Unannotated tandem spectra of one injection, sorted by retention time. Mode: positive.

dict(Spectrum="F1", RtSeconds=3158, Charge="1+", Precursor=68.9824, peaks=[(40.9867,14),(41.0385,74),(42.0340,100)])

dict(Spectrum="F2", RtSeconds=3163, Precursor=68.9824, peaks=[(41.0392,84),(42.0335,100)])

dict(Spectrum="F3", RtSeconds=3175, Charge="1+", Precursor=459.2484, peaks=[(45.0453,100),(100.1117,4),(119.0858,6),(120.0874,6),(133.0858,11),(135.0818,11),(139.0663,18),(197.0784,14),(214.1440,15),(221.1315,11),(229.0141,6),(256.1243,7),(266.1015,7),(388.2311,5),(441.7963,4)])

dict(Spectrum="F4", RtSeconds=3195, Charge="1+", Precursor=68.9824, peaks=[(41.0401,100)])

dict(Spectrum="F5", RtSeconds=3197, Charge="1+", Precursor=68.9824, peaks=[(41.0384,81),(42.0337,100)])

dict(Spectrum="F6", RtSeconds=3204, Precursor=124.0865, peaks=[(42.0350,70),(66.0350,27),(77.0375,16),(79.0532,13),(80.0473,10),(80.0587,9),(83.0605,100),(106.0654,3),(107.0620,13),(124.0852,64)])

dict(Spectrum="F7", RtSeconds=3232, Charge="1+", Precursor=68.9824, peaks=[(41.0396,29),(42.0342,100)])

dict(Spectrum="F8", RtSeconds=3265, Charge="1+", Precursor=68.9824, peaks=[(42.0342,100)])

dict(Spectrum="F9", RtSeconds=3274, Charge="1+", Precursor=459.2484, peaks=[(45.0455,100),(82.0707,5),(101.1172,7),(119.0844,28),(131.0852,13),(214.1431,6),(269.1327,11),(372.9279,7),(393.6587,9),(441.7981,4)])

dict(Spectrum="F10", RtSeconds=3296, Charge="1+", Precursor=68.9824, peaks=[(41.0387,98),(41.0596,4),(42.0339,100)])

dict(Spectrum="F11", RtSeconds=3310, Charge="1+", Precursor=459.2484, peaks=[(45.0451,100),(69.0334,10),(74.0985,12),(80.9472,8),(119.0858,20),(133.0823,4),(135.0777,4),(161.0984,6),(253.1414,4),(296.9385,5)])

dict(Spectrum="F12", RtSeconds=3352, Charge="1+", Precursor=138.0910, peaks=[(41.0380,8),(55.0506,2),(79.0531,11),(80.0619,6),(91.0529,12),(95.0749,8),(110.0950,17),(120.0429,5),(120.0765,5),(120.9946,3),(121.0272,3),(121.0886,55),(123.0782,2),(138.0897,100)])

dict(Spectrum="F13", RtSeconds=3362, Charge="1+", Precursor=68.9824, peaks=[(42.0352,100)])

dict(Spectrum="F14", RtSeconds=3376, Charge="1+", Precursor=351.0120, peaks=[(45.0337,3),(45.0447,15),(112.0990,4),(113.9626,4),(151.0926,8),(157.0032,6),(159.0246,5),(163.9618,15),(171.0225,3),(173.0365,7),(174.0239,6),(174.9812,4),(176.0034,3),(188.9965,15),(191.9596,6),(202.0052,4),(203.0149,4),(215.0306,5),(217.0271,100),(229.0038,3),(233.0237,7),(234.9989,4),(239.1918,4),(245.0227,3),(246.9969,3),(248.0027,4),(261.0132,20),(262.0345,7),(263.0333,21),(307.0230,38),(308.0211,6),(351.0139,40)])

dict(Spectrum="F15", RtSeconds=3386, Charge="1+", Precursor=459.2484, peaks=[(45.0456,100),(84.0771,4),(107.0864,3),(119.0834,42),(135.0796,16),(138.0635,5),(296.0003,11),(309.2752,5),(327.9982,4),(374.0232,6),(417.9788,8),(418.9872,4),(440.8952,4),(441.8004,15)])

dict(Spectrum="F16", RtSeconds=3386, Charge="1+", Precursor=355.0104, peaks=[(98.1029,10),(99.0900,12),(107.0849,8),(143.0798,23),(157.0996,20),(160.0596,19),(160.1749,3),(167.0669,5),(167.9628,3),(195.9566,7),(204.9944,6),(221.0221,8),(234.9667,5),(238.9944,10),(247.0889,37),(250.9961,14),(263.0021,12),(265.0181,3),(293.0043,3),(294.9950,15),(295.9934,2),(296.1120,2),(296.9919,4),(309.0018,33),(355.0120,100)])

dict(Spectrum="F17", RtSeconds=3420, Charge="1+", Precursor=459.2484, peaks=[(45.0455,100),(45.0704,3),(82.9461,6),(100.1082,5),(119.0823,17),(135.0777,12),(211.0903,3),(214.1455,9),(253.1417,4),(286.0435,10),(389.9578,5),(442.2505,10)])

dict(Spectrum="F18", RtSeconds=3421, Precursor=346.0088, peaks=[(45.0436,12),(56.9409,10),(58.0662,20),(71.0738,3),(112.0981,74),(113.1052,23),(140.0026,17),(142.9661,4),(154.0164,18),(155.0243,7),(157.0023,7),(157.9730,6),(167.9959,9),(168.0319,61),(171.0545,28),(182.0000,10),(183.9937,16),(184.9907,5),(186.0456,11),(187.0483,33),(197.0365,19),(199.0160,100),(200.0061,4),(200.9736,7),(212.0213,17),(212.0485,15),(215.0468,23),(227.0116,11),(229.0034,12),(243.0040,44),(243.0468,3),(258.0281,45),(258.8181,5),(259.0335,26),(302.0174,56),(303.0202,19)])

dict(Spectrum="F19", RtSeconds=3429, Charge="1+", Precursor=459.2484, peaks=[(45.0452,100),(113.0582,4),(114.0653,7),(117.0889,12),(119.0848,32),(120.0910,8),(246.9433,13),(269.1335,6),(361.1680,7),(367.7977,5),(371.9844,12),(401.2909,3),(415.2079,3)])

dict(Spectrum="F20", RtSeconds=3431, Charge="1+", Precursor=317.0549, peaks=[(45.0458,7),(60.0529,3),(74.0583,3),(87.0445,3),(169.0544,6),(183.0653,3),(191.1585,3),(213.0439,20),(243.0528,4),(255.0512,3),(259.0420,3),(259.0612,4),(271.0491,81),(272.0519,6),(289.0544,5),(299.0415,19),(317.0542,100)])

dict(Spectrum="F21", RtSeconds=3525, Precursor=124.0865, peaks=[(41.0388,17),(42.0345,92),(66.0321,4),(80.0503,9),(83.0598,100),(106.0645,4),(107.0611,6),(124.0853,72)])

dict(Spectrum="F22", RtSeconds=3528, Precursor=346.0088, peaks=[(70.0632,35),(81.0339,18),(97.9828,8),(110.9754,8),(112.0996,100),(113.1036,42),(114.9940,19),(142.0125,9),(142.9895,12),(143.0287,8),(144.0116,15),(154.0189,12),(156.9795,8),(168.0354,62),(171.0561,24),(172.0272,17),(172.0442,9),(183.9908,12),(187.0492,20),(196.0252,14),(197.1367,8),(199.0139,40),(211.1062,9),(212.0222,61),(213.0257,12),(214.0483,14),(214.0672,16),(215.0455,28),(228.0408,11),(258.0282,78),(285.0168,24),(298.3094,31),(301.0105,21),(302.0163,27),(302.0428,25),(303.0289,39)])

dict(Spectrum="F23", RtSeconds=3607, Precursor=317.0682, peaks=[(43.0552,3),(57.0712,15),(115.1182,3),(123.1141,10),(138.0530,12),(140.0533,7),(160.0587,13),(169.0555,6),(184.0417,6),(197.0181,6),(197.0819,4),(211.0749,7),(213.0454,32),(255.0608,11),(259.0788,13),(271.0482,100),(299.0419,11)])

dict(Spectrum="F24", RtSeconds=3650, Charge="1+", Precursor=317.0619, peaks=[(44.0495,12),(46.0490,13),(106.0849,4),(125.0911,3),(155.0792,5),(167.0839,12),(171.1088,7),(183.0675,8),(194.1221,4),(211.0714,3),(213.0475,9),(214.0488,5),(243.0525,5),(271.0504,100),(289.2148,5),(299.0423,26),(300.0442,4)])

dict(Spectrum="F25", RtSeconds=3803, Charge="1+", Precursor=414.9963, peaks=[(237.9681,4),(281.0103,33),(308.9690,19),(325.0008,31),(368.9910,100),(369.9917,9),(414.9965,29)])

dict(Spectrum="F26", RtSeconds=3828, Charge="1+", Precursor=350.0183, peaks=[(89.0595,49),(89.0804,5),(134.9027,8),(154.0208,9),(160.0597,11),(161.1284,22),(165.0908,14),(165.1067,4),(171.0181,51),(174.0743,5),(203.9705,40),(217.0278,8),(218.1461,37),(220.8687,24),(227.1273,15),(253.0045,12),(254.9984,42),(261.8236,23),(276.0134,37),(294.8266,24),(306.8407,22),(321.0195,65),(331.3362,5),(350.0161,100)])

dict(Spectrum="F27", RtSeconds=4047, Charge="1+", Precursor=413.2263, peaks=[(45.0448,29),(80.0231,10),(109.1034,39),(129.1007,5),(143.1042,39),(147.0726,18),(175.1180,75),(184.1287,44),(186.0861,23),(216.1272,31),(225.0730,12),(239.1053,27),(253.1418,26),(255.1163,37),(269.1361,4),(278.1230,12),(295.1409,23),(369.1925,17),(413.2239,100)])

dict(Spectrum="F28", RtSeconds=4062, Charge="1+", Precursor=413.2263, peaks=[(45.0458,100),(69.0683,19),(81.0667,66),(129.1034,86),(152.9426,85),(155.1043,61),(155.1340,7),(195.0859,9),(223.0858,12),(278.8091,69),(312.1777,65),(361.2603,34),(368.1193,14),(369.1956,70),(395.2339,11),(395.7623,14)])

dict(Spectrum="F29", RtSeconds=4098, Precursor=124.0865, peaks=[(41.0469,3),(42.0351,41),(83.0590,33),(107.0598,38),(124.0850,100)])

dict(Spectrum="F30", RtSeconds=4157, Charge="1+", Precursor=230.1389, peaks=[(57.0692,15),(66.0325,8),(82.0646,31),(84.9591,12),(96.0366,4),(107.0579,3),(109.0267,3),(109.0992,21),(124.0865,74),(148.0865,10),(149.0792,10),(156.8901,42),(172.0800,2),(190.1103,3),(200.1013,5),(230.1370,100)])

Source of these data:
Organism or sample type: Homo sapiens
Mass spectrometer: 6545 Q-TOF LC/MS
Study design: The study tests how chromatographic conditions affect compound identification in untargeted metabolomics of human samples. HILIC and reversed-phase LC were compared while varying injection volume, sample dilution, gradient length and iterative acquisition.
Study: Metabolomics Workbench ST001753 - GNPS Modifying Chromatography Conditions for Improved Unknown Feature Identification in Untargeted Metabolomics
